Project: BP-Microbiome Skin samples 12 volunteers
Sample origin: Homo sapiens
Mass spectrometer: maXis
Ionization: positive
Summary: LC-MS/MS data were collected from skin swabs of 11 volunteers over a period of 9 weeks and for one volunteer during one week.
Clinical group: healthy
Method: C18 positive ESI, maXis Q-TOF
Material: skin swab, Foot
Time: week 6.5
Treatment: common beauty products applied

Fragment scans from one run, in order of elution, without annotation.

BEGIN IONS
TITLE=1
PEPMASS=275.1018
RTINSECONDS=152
108.0726 18
130.0635 13
141.0562 14
142.8611 16
154.0840 15
156.0793 22
159.0933 51
160.0938 21
170.0819 19
181.0541 18
181.1156 15
184.0757 78
193.1282 15
197.1269 15
198.0658 13
202.0867 100
203.0870 16
205.1191 15
217.0434 20
228.0869 14
228.9825 15
229.0938 18
231.1250 25
238.1451 23
239.1278 15
240.0637 17
240.0971 13
241.0097 14
241.1116 17
241.1404 31
257.1529 23
258.0729 47
259.1140 13
259.1524 24
273.1604 14
275.1009 31
END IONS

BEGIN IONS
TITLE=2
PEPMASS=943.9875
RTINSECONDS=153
140.0405 48
189.0474 33
204.0897 37
271.1089 37
279.0614 30
303.0893 32
313.1352 45
319.1085 49
331.1520 29
345.1560 32
347.1384 48
351.1948 42
359.7365 45
366.1254 28
388.1987 28
411.1518 29
447.1621 29
462.0860 30
471.1985 31
509.1167 32
532.0711 28
537.1686 28
541.2493 44
598.7789 40
601.1064 38
609.1704 42
690.3139 35
706.6586 57
711.0993 40
734.8366 37
844.0467 31
853.0109 36
913.4349 35
914.6971 38
927.2758 35
943.9907 100
END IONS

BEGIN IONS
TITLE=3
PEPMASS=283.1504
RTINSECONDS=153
95.0899 15
97.1049 7
111.1150 6
119.0318 14
121.0356 13
133.0810 22
134.0874 11
146.9747 2
155.0849 11
170.0585 19
174.1319 18
189.7888 2
197.0654 18
202.1093 14
207.0968 13
214.0837 20
221.0948 13
224.0963 10
225.1152 16
233.8055 9
247.0621 9
249.1067 6
251.9386 4
265.1380 29
279.7690 8
283.1526 100
END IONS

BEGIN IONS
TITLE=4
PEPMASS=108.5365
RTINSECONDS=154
86.0108 51
86.0790 41
86.1141 48
100.9584 100
101.1142 21
END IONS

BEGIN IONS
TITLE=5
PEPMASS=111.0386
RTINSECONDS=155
87.0077 64
88.0228 44
96.0098 36
97.0265 9
99.0145 100
99.9502 39
END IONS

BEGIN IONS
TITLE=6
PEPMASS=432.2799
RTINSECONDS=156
89.0595 44
107.0479 41
127.0560 37
133.0862 96
134.0920 31
134.1588 37
147.0398 34
162.0639 36
177.1115 45
193.0729 41
206.0997 49
221.1274 47
229.0306 42
249.0629 45
263.1133 44
265.1454 34
271.1167 32
283.1736 64
295.8854 34
303.0770 34
303.1066 31
306.1425 34
309.2041 31
319.1404 32
342.2076 48
352.1603 38
357.1282 31
357.1996 42
399.2034 37
405.1835 33
415.0953 34
415.2487 72
416.2647 58
416.7170 50
430.6783 34
432.2744 100
END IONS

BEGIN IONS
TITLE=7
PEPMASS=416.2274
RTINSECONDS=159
102.0891 56
110.0698 39
132.0419 43
132.1036 40
133.0859 50
141.0491 40
157.0967 39
169.0852 45
171.0762 38
181.0513 38
181.0835 53
190.1286 57
197.1352 29
199.0266 42
202.1081 100
203.1026 55
215.1409 54
216.1217 30
223.2698 42
228.1289 40
234.1188 40
242.1374 46
244.0809 37
262.0695 33
271.1284 37
277.1120 40
281.1040 45
288.9439 32
300.1959 51
301.1646 39
335.2306 34
337.1624 39
344.0820 53
345.1780 28
351.0830 37
416.2301 69
END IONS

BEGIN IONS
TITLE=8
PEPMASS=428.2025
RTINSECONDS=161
99.0638 31
104.1056 53
105.1069 23
115.0895 30
120.0839 46
163.0345 21
174.0952 23
177.0718 26
181.1235 16
184.0694 98
185.0723 21
191.0644 24
201.1214 23
202.1037 16
240.0954 17
243.1345 26
245.1427 22
256.0891 21
279.1376 30
304.0867 16
333.0755 29
349.0483 18
351.1201 20
352.1154 19
359.2463 23
366.9777 26
373.1692 19
387.9596 40
393.1060 23
407.2147 16
410.1847 29
410.2813 25
411.1959 23
414.1237 19
426.2159 20
428.2014 100
END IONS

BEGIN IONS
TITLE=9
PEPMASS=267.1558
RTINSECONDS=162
93.0673 17
121.0618 16
124.0415 17
130.0938 21
139.0729 21
139.1151 18
148.0612 14
157.0871 25
158.0874 16
161.0910 20
167.1032 16
174.0690 13
175.0973 37
176.0999 16
185.1202 35
191.1053 14
192.9596 25
199.0069 22
205.1618 18
209.1100 27
211.0549 28
211.0867 26
213.1116 40
214.1178 16
215.1113 23
221.1543 20
223.0056 23
223.0887 26
231.1194 52
232.1230 30
243.0199 20
249.1100 17
249.1319 23
251.1287 15
251.1851 24
267.1532 100
END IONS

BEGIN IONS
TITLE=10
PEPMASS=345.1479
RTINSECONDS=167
86.0974 32
124.0504 34
126.0556 32
144.9979 29
159.0738 27
163.0792 31
166.0717 26
181.0647 34
185.1617 34
190.0820 37
193.0480 32
193.0701 27
197.0615 31
209.0899 27
211.0729 61
212.0844 28
213.1583 59
219.0894 30
225.0557 38
225.0903 66
226.0864 34
239.1062 34
243.0757 32
245.0882 54
246.0945 50
255.0785 30
263.1071 26
264.1051 37
268.0570 28
281.1127 36
291.0941 52
291.1547 27
309.1113 100
311.1472 31
327.1646 39
345.1485 60
END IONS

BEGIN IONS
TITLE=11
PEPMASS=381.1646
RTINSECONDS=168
93.8764 4
121.0400 31
132.1013 23
135.1137 29
139.0490 100
144.1160 35
145.0817 40
160.1387 42
161.8716 25
173.1706 34
177.0084 42
185.0778 32
219.0924 28
228.1349 21
229.0938 16
230.1722 34
233.0797 32
239.2353 26
242.2241 26
260.1068 39
266.1304 40
279.1443 38
290.1888 20
300.1684 11
319.1652 33
323.1803 33
327.1809 23
339.8983 30
358.9713 24
361.1668 42
363.1567 27
363.1908 9
379.2112 30
END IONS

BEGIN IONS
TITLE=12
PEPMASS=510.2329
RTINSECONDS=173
176.0523 27
185.0752 29
188.8753 32
199.0659 35
216.1218 31
223.1007 44
225.0677 36
227.1842 36
236.0728 27
237.0940 29
249.0913 42
261.0440 27
265.1467 66
265.1812 27
267.1542 100
268.1580 35
269.1290 33
271.0926 34
271.1253 36
275.7603 29
295.1226 32
306.2087 43
311.1303 38
313.1450 32
314.1527 40
321.0896 27
329.1443 29
364.9624 28
365.1486 39
371.1867 34
381.0757 47
431.2067 31
447.6752 34
472.1485 31
508.0544 48
508.2740 44
END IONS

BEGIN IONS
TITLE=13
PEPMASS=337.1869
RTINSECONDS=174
119.0818 25
123.0804 18
138.1321 28
139.0495 21
139.1136 78
140.1135 27
143.1202 21
144.1206 30
146.0820 22
153.0617 21
156.1424 19
157.0818 24
166.0863 47
177.0667 22
182.1096 18
189.0639 19
191.1168 17
195.1336 20
204.1210 23
215.0710 28
220.0085 19
232.1520 23
234.1494 22
236.0728 29
265.1844 29
277.1519 20
303.1655 24
305.1104 36
307.1487 27
310.0353 26
318.3206 20
319.1760 27
320.1214 29
320.1677 21
335.1580 34
337.1844 100
END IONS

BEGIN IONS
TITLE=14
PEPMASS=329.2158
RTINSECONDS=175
94.9368 14
96.9326 18
110.0948 15
114.1085 15
116.0790 17
137.0630 15
140.0828 19
151.0777 16
157.0718 19
158.0924 18
165.0945 13
166.1178 13
172.9901 15
175.1129 18
176.0364 14
191.1057 13
193.1088 18
202.1037 15
211.0751 14
218.0754 14
229.0426 15
237.0939 13
275.0674 17
277.1418 15
283.2078 15
285.1067 15
287.1359 16
289.0622 17
293.1333 15
293.2173 17
297.1554 18
308.0899 14
311.1288 19
313.1456 14
313.2265 18
329.2173 100
END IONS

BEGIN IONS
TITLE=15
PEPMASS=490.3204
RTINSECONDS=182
92.0212 33
103.0423 27
103.0726 41
129.0957 32
133.0833 100
140.0710 39
147.1058 65
163.0751 33
173.0554 37
177.1088 37
187.1035 36
191.1193 31
207.1025 42
213.1568 29
233.1494 33
247.1308 32
251.0716 30
263.1357 35
267.1073 37
272.1473 37
279.1176 37
288.9100 38
297.1484 29
309.1305 44
314.0819 34
321.2176 30
329.1759 29
336.0936 32
358.1694 34
367.1148 33
419.2284 27
421.1478 29
437.2544 33
454.2901 33
473.2901 37
490.3153 52
END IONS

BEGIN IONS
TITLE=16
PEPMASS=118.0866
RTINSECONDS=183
116.9675 17
118.0852 100
118.1248 11
118.2113 12
END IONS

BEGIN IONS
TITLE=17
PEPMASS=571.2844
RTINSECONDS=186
129.1026 16
167.0711 26
167.0930 22
168.0730 19
181.0568 15
193.0536 15
193.0910 32
194.0881 16
215.1760 17
223.0918 15
237.1124 14
251.0844 15
251.1254 15
278.1158 15
285.1292 15
307.1562 17
308.1511 14
309.1433 100
310.1448 16
311.1368 14
312.1862 15
325.1132 17
331.1087 24
356.1635 16
359.1373 15
387.1808 44
405.1967 39
406.1938 15
423.2051 46
435.1332 24
467.1682 17
485.0912 21
549.1730 16
567.8330 18
568.3116 16
568.7334 15
END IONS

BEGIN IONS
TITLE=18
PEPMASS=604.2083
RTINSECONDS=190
160.0834 66
181.0514 77
181.1156 83
192.0412 60
197.1157 61
219.0895 80
224.1024 67
277.1187 57
278.1091 69
283.0607 67
291.1175 70
300.1719 79
310.0927 79
316.1607 59
345.0710 91
356.6625 66
369.0029 57
376.8998 59
389.1353 61
405.7160 99
431.1117 79
440.1477 83
441.1041 69
441.1459 71
441.2544 91
470.2281 70
483.2101 66
485.1129 59
534.3066 70
535.1662 57
553.3409 60
572.1804 86
575.1658 59
584.3464 66
591.3062 70
601.5598 100
END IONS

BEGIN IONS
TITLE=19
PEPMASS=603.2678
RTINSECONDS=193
109.1104 8
167.0709 13
169.0593 6
173.0825 10
174.0585 6
179.1358 10
185.0751 7
201.9370 6
205.0856 8
209.0530 6
211.1002 8
216.1217 8
227.0555 21
231.0537 7
233.0827 8
237.1061 8
245.0663 32
245.1131 7
246.0758 7
263.0788 23
264.0879 10
281.1040 7
283.0472 7
302.1485 7
307.1495 10
329.2157 6
372.2558 7
377.1931 11
398.3220 7
413.2649 9
415.1639 100
416.1669 30
416.2314 8
433.1668 16
449.1399 6
601.2963 7
END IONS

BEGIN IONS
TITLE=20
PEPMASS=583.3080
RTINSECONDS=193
121.0968 27
167.0697 31
173.0999 33
181.0460 27
185.1156 32
209.0755 32
209.0956 52
233.0675 28
239.0693 38
249.1131 100
265.1421 35
267.1594 27
275.1366 24
281.1507 32
281.1740 26
294.1712 28
314.0397 25
319.1332 31
329.1219 26
353.2429 26
377.1892 32
378.1898 32
385.2235 26
393.1612 27
394.1906 26
395.2004 86
395.2408 25
396.2084 60
397.2119 27
397.2396 27
406.2806 26
409.1547 27
434.1755 32
439.7105 29
581.2986 35
581.3443 29
END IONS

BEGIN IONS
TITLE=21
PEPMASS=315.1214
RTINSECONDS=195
102.1002 17
105.0336 16
107.0497 100
133.0622 57
133.0788 16
135.1161 19
147.0760 20
149.0570 14
151.0394 18
152.8257 15
155.1272 16
159.9954 24
163.0321 21
165.0487 21
168.1379 19
177.0958 18
179.0668 15
179.1120 29
187.0738 18
191.1030 20
209.0498 26
209.1159 16
210.0426 15
213.0919 17
213.1164 29
217.1606 25
254.1271 15
263.1779 14
267.0881 25
267.1661 17
281.1576 41
281.2042 36
291.1006 17
298.0781 13
298.1777 20
305.9409 13
END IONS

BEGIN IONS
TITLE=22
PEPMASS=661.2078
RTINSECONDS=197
103.0404 26
133.0948 27
137.0571 33
144.0611 28
153.0616 32
174.8147 31
181.0537 100
182.0558 35
214.1187 25
238.1420 37
239.0693 23
253.0836 43
261.1049 24
283.2379 27
301.1163 45
308.1353 24
310.0856 46
311.1191 32
328.9381 23
335.1906 32
337.1008 31
339.1365 26
343.0987 53
344.1041 40
349.1673 31
351.1240 23
351.2171 26
416.1490 31
423.0471 37
483.1751 24
514.2791 53
516.1878 34
520.3015 24
565.1594 32
604.1320 31
611.2377 27
END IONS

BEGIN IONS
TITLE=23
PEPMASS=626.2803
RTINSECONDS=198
91.9793 37
133.1040 40
173.0947 37
191.0837 35
199.0678 44
237.0878 35
237.1307 50
247.0793 39
251.0935 46
265.0969 43
275.0509 40
281.1474 40
289.0183 42
297.1499 72
303.1354 100
311.1612 35
315.1560 81
316.1582 37
321.1490 62
323.2161 37
325.1740 37
329.1472 37
330.1470 44
339.1571 40
352.1529 40
357.1244 37
357.1808 40
392.7751 35
411.1750 90
414.1198 38
480.2169 43
509.0987 37
555.0490 36
557.2101 38
584.2310 53
597.8112 42
END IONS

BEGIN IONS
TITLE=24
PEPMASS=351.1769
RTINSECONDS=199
99.0480 6
148.0588 23
150.0441 23
159.1164 14
159.7967 24
172.0006 20
177.0957 20
182.1149 24
187.0002 14
189.1267 14
192.0605 14
195.1002 17
199.1191 18
202.1009 11
219.1365 17
224.1369 22
238.0714 15
270.1212 28
270.1768 14
271.1284 19
273.0894 12
273.1157 11
287.1490 15
295.2292 16
302.0726 6
302.2143 5
307.1938 15
333.1925 17
333.2172 21
335.1760 14
349.1960 21
351.1757 100
END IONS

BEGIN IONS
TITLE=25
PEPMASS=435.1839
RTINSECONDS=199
93.0673 3
99.0460 3
107.0507 36
108.0539 9
115.0405 4
121.0398 4
133.0632 8
137.0617 3
139.0509 50
140.0513 7
141.0586 4
149.0571 3
155.1048 3
163.0321 3
177.0915 5
181.0460 3
187.0057 3
191.0999 4
230.0546 4
231.1353 3
237.1062 3
237.1490 6
260.0812 4
268.1123 3
297.0252 4
311.1577 4
371.1061 3
387.1418 3
391.1103 4
416.0882 4
417.1675 4
417.1960 4
430.8021 4
433.1925 3
433.3351 3
435.1894 100
END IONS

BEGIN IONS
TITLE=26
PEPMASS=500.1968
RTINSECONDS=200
138.0878 70
139.0542 69
140.0664 50
149.0936 59
151.0380 77
156.0744 42
167.0776 69
181.0477 87
192.0771 81
199.0603 89
207.0226 68
208.1310 100
209.0843 77
235.1208 53
249.1478 65
257.0733 73
271.1089 78
280.1285 42
295.1577 64
325.1455 81
339.1916 47
348.2024 88
351.1763 54
361.7793 54
398.1954 61
417.7445 80
419.1230 45
458.2056 76
465.2024 65
480.2695 69
482.2407 68
497.1711 70
497.2560 69
497.3130 50
498.1789 51
500.1912 96
END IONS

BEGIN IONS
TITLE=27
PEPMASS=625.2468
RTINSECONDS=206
90.1204 27
132.9527 41
140.0688 34
162.0058 32
175.1146 38
181.0480 100
181.0809 23
194.0715 31
198.0855 34
203.0716 36
213.0380 47
228.0390 46
234.0734 39
236.1308 26
249.1196 40
249.1854 23
253.1425 28
262.0664 28
265.1488 59
287.1121 25
323.1841 28
330.1797 25
337.1079 25
363.1721 27
381.1030 38
382.1360 26
413.1618 34
425.0984 28
438.1324 25
447.1371 38
451.2197 25
543.2494 26
545.1415 32
548.2744 24
581.3279 26
607.2587 33
END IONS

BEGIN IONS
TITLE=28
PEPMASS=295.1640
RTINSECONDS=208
97.0991 7
103.0445 7
113.0598 8
115.0768 20
121.0376 10
121.0598 7
121.0990 10
134.8275 9
135.0815 6
139.1116 13
149.0961 9
157.0944 6
171.0608 8
183.0552 8
183.1251 7
204.0984 8
204.1268 9
209.1562 9
211.1245 7
216.8649 7
220.0558 10
231.1446 6
234.1038 9
242.1438 7
248.1604 7
251.1916 10
259.1566 12
260.1630 8
262.1598 8
276.9270 8
277.1532 57
277.2083 6
278.1560 15
278.7428 6
279.1545 10
295.1647 100
END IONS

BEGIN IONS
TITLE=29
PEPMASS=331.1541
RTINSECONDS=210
105.0316 23
109.0669 21
121.1057 23
125.0667 33
133.0995 20
139.0707 17
147.1147 24
149.0585 100
151.0728 36
163.0779 28
165.0973 21
169.0699 36
172.8884 18
175.0753 21
177.1673 29
182.1043 28
189.0871 21
199.1502 36
205.0823 26
212.0788 26
217.0348 27
227.1004 19
248.0822 18
249.0977 19
255.0979 30
256.0704 24
277.0660 21
277.1855 24
284.1021 23
285.1115 22
287.1291 17
296.1833 24
302.1109 25
313.1495 27
313.1741 21
313.2551 30
END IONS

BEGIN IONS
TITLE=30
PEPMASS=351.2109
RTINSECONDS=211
130.0917 13
173.1525 22
202.1690 10
203.1255 19
235.0996 19
235.9691 16
249.1542 29
265.1101 13
292.1736 8
299.1364 24
317.1621 13
323.0485 24
323.1485 12
333.2011 18
334.2962 12
349.1067 21
349.1975 14
351.2144 100
END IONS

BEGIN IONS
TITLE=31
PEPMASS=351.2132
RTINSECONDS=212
109.0834 36
125.0955 31
133.0467 39
137.0990 36
183.1062 23
186.1100 36
203.1111 32
205.1077 20
223.1244 30
230.9480 35
235.0947 23
240.1248 13
275.9154 16
279.9621 15
293.1400 38
300.9128 21
307.1382 22
307.9644 26
313.0543 34
315.1823 36
315.2282 25
331.1520 52
331.3076 33
349.1582 26
349.1989 24
351.2114 100
END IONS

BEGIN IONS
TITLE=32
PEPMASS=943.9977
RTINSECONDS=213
129.0981 18
141.0751 26
168.0605 23
201.0538 15
263.1584 20
273.1322 14
284.1789 27
309.2146 16
317.2043 13
329.1401 15
340.1220 21
355.1849 16
364.1842 19
372.1639 16
414.1077 16
431.2273 21
442.2071 17
447.0738 20
448.1379 15
479.1068 19
496.5948 14
504.2527 19
580.9587 14
582.1188 17
586.2895 14
603.1015 15
643.1631 20
740.2192 18
741.1876 17
789.2668 15
812.2404 15
843.3654 19
872.7952 23
940.3183 19
941.3148 18
944.0042 100
END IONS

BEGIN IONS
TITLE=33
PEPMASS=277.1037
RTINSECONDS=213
125.0977 27
133.1017 23
187.0383 17
205.0935 17
215.1205 10
229.1540 22
234.1310 14
237.1062 17
277.1048 100
END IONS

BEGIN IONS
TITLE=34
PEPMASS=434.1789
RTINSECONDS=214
97.0657 100
108.0416 53
110.0719 34
123.0384 63
143.1178 37
147.1145 54
189.0501 36
193.0812 50
198.9004 36
205.1219 36
211.0780 42
230.0456 55
230.0788 46
242.9424 50
249.1100 33
252.2101 36
253.1170 37
253.1771 40
290.1482 48
291.0632 33
295.0585 36
301.1094 34
326.6778 35
334.8885 45
337.1187 55
375.2151 34
376.1835 36
377.1932 32
379.2050 50
393.2323 61
402.1480 34
416.1044 53
416.2220 33
417.1472 51
418.2321 34
434.1730 48
END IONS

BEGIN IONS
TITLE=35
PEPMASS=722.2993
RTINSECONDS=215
137.0618 11
173.0738 12
176.0787 10
177.0851 11
179.8951 12
181.0483 100
181.0737 13
182.0542 13
183.0954 11
193.1393 13
199.0583 56
255.0977 14
285.1247 11
288.1370 20
292.0952 12
299.1223 14
313.0895 13
325.1045 10
326.0960 10
332.1530 17
343.0984 20
354.0805 13
435.2285 10
437.1633 11
444.1322 12
551.1406 10
605.3494 11
619.2239 12
633.2747 9
637.2261 10
673.2472 10
673.2805 10
674.1193 11
675.3379 10
705.3699 15
722.2968 11
END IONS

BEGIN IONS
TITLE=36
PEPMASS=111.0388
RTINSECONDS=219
87.0093 95
88.0256 87
91.0285 80
96.0119 93
97.0285 68
99.0145 85
99.0698 21
100.0158 100
100.0337 85
105.0214 79
108.0168 45
111.0396 37
END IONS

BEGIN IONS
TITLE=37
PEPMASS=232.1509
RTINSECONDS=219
97.0677 53
121.0990 24
125.0955 39
139.0753 35
151.0735 13
191.9310 35
197.1154 51
198.1196 50
199.1332 65
201.1722 53
215.1230 100
END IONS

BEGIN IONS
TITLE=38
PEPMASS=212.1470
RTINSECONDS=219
95.0860 30
111.0836 52
123.0825 27
135.1207 37
140.9972 17
149.0590 100
155.1147 32
164.9924 23
166.1563 31
176.1155 35
180.9979 18
195.1224 90
195.1453 30
196.1039 33
201.0002 27
201.0763 52
END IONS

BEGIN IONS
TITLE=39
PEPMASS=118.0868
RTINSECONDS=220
99.0064 37
118.0859 100
END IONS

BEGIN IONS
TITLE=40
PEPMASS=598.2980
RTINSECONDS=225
97.0324 12
131.0455 18
184.0724 100
185.0696 15
187.0763 21
188.1136 13
190.0682 21
193.1225 15
227.0671 14
227.1060 13
249.1130 13
263.0840 13
267.0618 17
278.0824 15
301.0989 17
327.1700 14
340.0705 14
357.1430 22
362.2593 15
376.2052 15
387.1181 15
396.2258 13
402.2235 14
405.1433 16
417.1510 15
421.1844 15
514.6846 16
518.4392 15
537.2787 14
547.2501 14
559.1307 15
595.3296 18
595.3758 15
596.3099 15
596.3469 15
598.2989 24
END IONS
